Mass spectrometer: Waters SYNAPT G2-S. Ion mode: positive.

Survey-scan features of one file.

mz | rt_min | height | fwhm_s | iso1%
175.148 | 3.44 | 1.8e3 | 69 | -
294.139 | 3.44 | 1.1e3 | 28 | -
309.167 | 3.52 | 2.2e3 | 15 | -
341.175 | 3.52 | 2.0e3 | 32 | -
288.127 | 3.52 | 1.7e3 | 35 | -
231.136 | 3.63 | 3.0e3 | 28 | -
241.073 | 3.63 | 2.5e3 | 32 | -
379.099 | 3.63 | 1.5e3 | 40 | -
341.157 | 3.63 | 1.1e3 | 61 | -
431.187 | 3.63 | 6.6e2 | 33 | -
401.140 | 3.71 | 3.2e3 | 25 | -
173.079 | 3.71 | 3.1e3 | 17 | -
221.116 | 3.71 | 3.1e3 | 20 | -
211.060 | 3.71 | 2.8e3 | 28 | -
223.132 | 3.71 | 2.7e3 | 25 | -
209.153 | 3.71 | 2.5e3 | 17 | -
205.122 | 3.71 | 1.8e3 | 17 | -
215.126 | 3.71 | 6.2e2 | 17 | -
313.162 | 3.77 | 2.2e3 | 21 | -
335.146 | 3.77 | 1.6e3 | 24 | -
147.044 | 3.77 | 1.1e3 | 17 | -
455.225 | 3.77 | 1.1e3 | 25 | -
301.073 | 3.77 | 6.6e2 | 25 | -
443.155 | 3.85 | 2.9e3 | 13 | -
304.157 | 3.85 | 2.9e3 | 20 | -
295.116 | 3.85 | 2.6e3 | 32 | -
287.131 | 3.85 | 2.5e3 | 28 | -
450.175 | 3.85 | 2.2e3 | 28 | -
405.115 | 3.85 | 1.8e3 | 20 | -
455.189 | 3.85 | 1.4e3 | 102 | -
219.101 | 3.85 | 7.4e2 | 93 | -
175.076 | 3.85 | 5.2e2 | 53 | -
318.137 | 3.85 | 5.1e2 | 33 | -
423.127 | 3.91 | 3.0e3 | 37 | 18
241.142 | 3.91 | 2.4e3 | 28 | -
385.182 | 3.91 | 5.6e2 | 37 | -
151.923 | 3.91 | 4.3e2 | 20 | -
239.164 | 3.91 | 3.3e2 | 17 | -
217.032 | 3.99 | 2.1e3 | 23 | -
199.181 | 3.99 | 2.1e3 | 28 | -
